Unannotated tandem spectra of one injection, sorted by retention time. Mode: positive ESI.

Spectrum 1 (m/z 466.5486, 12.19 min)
463.2773(1000) / 238.1695(633) / 158.9643(522) / 196.1129(500) / 226.9593(500) / 243.2920(467) / 272.2906(467) / 404.3961(467) / 226.2343(455) / 242.2873(455)

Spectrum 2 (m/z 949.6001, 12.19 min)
615.2441(1000) / 616.2486(442) / 629.2396(255) / 555.1824(218) / 617.2491(191) / 503.2423(165) / 895.5303(165) / 896.5145(141) / 586.2061(138) / 498.9165(131)

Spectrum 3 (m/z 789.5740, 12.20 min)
521.3076(1000) / 509.3076(882) / 337.2708(483) / 523.3186(364) / 785.5876(340) / 510.3169(310) / 522.3165(300) / 122.0965(281) / 175.9580(261) / 757.0048(256)

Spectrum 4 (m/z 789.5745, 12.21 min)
521.3108(1000) / 509.3086(797) / 522.3188(417) / 185.0374(198) / 511.3220(192) / 510.3005(179) / 785.6100(158) / 337.2836(144) / 785.5702(142) / 137.1254(139)

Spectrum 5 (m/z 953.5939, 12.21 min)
615.2451(1000) / 616.2481(522) / 895.5182(286) / 617.2435(279) / 896.5264(259) / 629.2390(223) / 618.2480(184) / 949.5569(184) / 675.2706(167) / 630.2454(158)

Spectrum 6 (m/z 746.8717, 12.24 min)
744.8264(1000) / 743.6124(448) / 189.1338(441) / 603.4868(441) / 331.2760(434) / 351.2196(420) / 744.5560(413) / 495.5651(364) / 703.5512(364) / 743.5623(364)

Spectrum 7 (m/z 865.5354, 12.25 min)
863.4979(1000) / 583.2502(548) / 607.2435(163) / 609.2649(118) / 585.2534(106) / 610.2608(101) / 862.4882(89) / 270.9798(84) / 226.9486(82) / 802.5604(78)

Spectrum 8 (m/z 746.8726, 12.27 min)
494.5595(1000) / 248.0234(606) / 744.5771(596) / 495.2923(586) / 744.6188(586) / 226.9450(567) / 414.7056(529) / 111.1240(519) / 744.8276(510) / 279.1935(490)

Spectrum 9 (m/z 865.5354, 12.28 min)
863.4932(1000) / 583.2509(503) / 610.2700(180) / 585.2454(142) / 607.2543(110) / 608.2604(110) / 226.9494(107) / 609.2642(102) / 329.0242(101) / 584.2539(97)

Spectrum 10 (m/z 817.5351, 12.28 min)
751.5332(1000) / 752.5344(552) / 753.5419(335) / 591.4918(305) / 815.5228(196) / 353.2609(180) / 226.9525(141) / 750.5148(132) / 738.5446(127) / 495.2951(123)

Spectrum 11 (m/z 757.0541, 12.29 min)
753.5410(1000) / 754.5478(447) / 752.5450(260) / 567.7267(158) / 487.2960(133) / 221.1177(124) / 494.4229(124) / 755.0446(115) / 272.3132(113) / 311.2243(113)

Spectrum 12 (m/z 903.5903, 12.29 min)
579.2222(1000) / 580.2222(463) / 629.2590(423) / 839.4899(361) / 535.2294(319) / 226.9487(267) / 628.2491(217) / 561.2081(178) / 551.2277(171) / 901.6306(155)

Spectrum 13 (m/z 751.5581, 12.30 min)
747.8501(1000) / 748.8578(969) / 749.5136(878) / 243.1735(423) / 226.9510(392) / 158.9734(291) / 246.1026(291) / 353.2697(286) / 343.1924(281) / 749.6509(275)

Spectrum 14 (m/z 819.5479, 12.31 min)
751.5305(1000) / 752.5321(504) / 817.5070(314) / 591.4914(187) / 738.5469(129) / 785.5330(123) / 753.5369(117) / 353.2621(112) / 815.4848(112) / 815.5547(100)

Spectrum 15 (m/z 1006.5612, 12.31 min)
601.2297(1000) / 602.2300(385) / 603.2301(204) / 938.5357(142) / 555.1892(139) / 939.5464(120) / 604.2321(108) / 866.5073(105) / 226.9470(102) / 867.4980(102)

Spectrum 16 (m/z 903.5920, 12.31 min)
579.2232(1000) / 580.2299(606) / 629.2592(561) / 839.4877(459) / 535.2322(332) / 607.2502(230) / 625.2710(219) / 608.2537(190) / 583.2521(171) / 628.2457(168)

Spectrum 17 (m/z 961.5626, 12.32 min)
579.2211(1000) / 623.2057(810) / 580.2261(583) / 624.2180(460) / 651.2016(428) / 957.5246(327) / 654.2105(282) / 683.2280(258) / 595.1907(240) / 652.2087(224)

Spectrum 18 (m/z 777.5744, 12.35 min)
775.5281(1000) / 519.2927(377) / 521.3046(230) / 773.8434(230) / 313.2601(222) / 365.1937(218) / 495.2981(214) / 517.2435(210) / 494.5690(206) / 362.3318(202)

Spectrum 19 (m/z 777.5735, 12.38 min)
775.5338(1000) / 497.3147(144) / 494.5580(130) / 521.3042(130) / 523.3293(114) / 495.2812(97) / 496.3028(97) / 521.3523(95) / 505.1355(92) / 650.4169(92)

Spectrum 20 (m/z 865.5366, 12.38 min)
583.2506(1000) / 863.4891(659) / 584.2557(594) / 610.2709(535) / 612.2874(516) / 609.2621(456) / 226.9463(369) / 607.2386(272) / 580.3087(235) / 270.9825(230)

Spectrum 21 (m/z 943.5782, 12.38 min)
602.2310(1000) / 603.2300(790) / 940.5449(743) / 939.5425(743) / 601.2283(428) / 941.5453(401) / 661.2420(281) / 604.2313(218) / 662.2421(122) / 660.2388(121)

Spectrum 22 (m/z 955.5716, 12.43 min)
615.2439(1000) / 953.5427(650) / 953.5342(636) / 675.2294(437) / 617.2394(433) / 616.2443(406) / 952.5557(359) / 643.1996(350) / 676.2338(347) / 894.5103(282)

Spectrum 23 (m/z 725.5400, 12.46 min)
685.4355(1000) / 686.4379(408) / 687.4375(174) / 722.5704(116) / 469.2820(110) / 723.5935(88) / 312.2119(78) / 722.5000(71) / 477.3419(63) / 209.0418(60)

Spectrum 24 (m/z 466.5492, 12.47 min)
243.2880(1000) / 308.1425(679) / 463.2627(619) / 279.1171(571) / 242.2781(536) / 270.3121(512) / 464.4767(512) / 302.7999(476) / 325.1140(464) / 239.1591(440)

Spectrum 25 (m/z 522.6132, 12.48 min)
520.5865(1000) / 270.3192(930) / 520.8215(837) / 282.2746(581) / 519.3373(581) / 412.4109(558) / 520.5337(546) / 284.2776(535) / 419.0615(512) / 177.1079(500)

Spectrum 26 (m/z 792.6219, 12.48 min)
198.9726(1000) / 136.1084(874) / 725.5123(800) / 757.0385(800) / 790.4475(642) / 305.2010(589) / 728.4816(547) / 756.5295(547) / 257.0235(505) / 270.3169(495)

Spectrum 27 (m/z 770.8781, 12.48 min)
226.9507(1000) / 262.2493(366) / 430.9092(276) / 752.6144(263) / 498.9002(240) / 195.0028(225) / 753.5934(165) / 701.3857(146) / 566.9028(143) / 311.2630(139)

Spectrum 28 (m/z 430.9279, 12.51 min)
226.9514(1000) / 90.9781(126) / 428.2416(92) / 311.7306(91) / 158.9681(89) / 429.3437(87) / 428.3218(83) / 365.1453(78) / 304.9095(76) / 311.2930(74)

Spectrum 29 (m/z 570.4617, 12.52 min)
570.4582(1000) / 197.1431(266) / 568.4497(255) / 177.1686(236) / 158.9689(227) / 226.9536(227) / 335.2832(205) / 311.2661(188) / 107.0911(179) / 478.3938(179)

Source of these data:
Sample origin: Cyanobacteria
Mass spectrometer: maXis
Preparation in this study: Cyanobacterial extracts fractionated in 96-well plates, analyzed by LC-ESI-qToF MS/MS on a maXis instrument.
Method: LC-ESI-qToF MS/MS, maXis
Project: Cyanobacteria
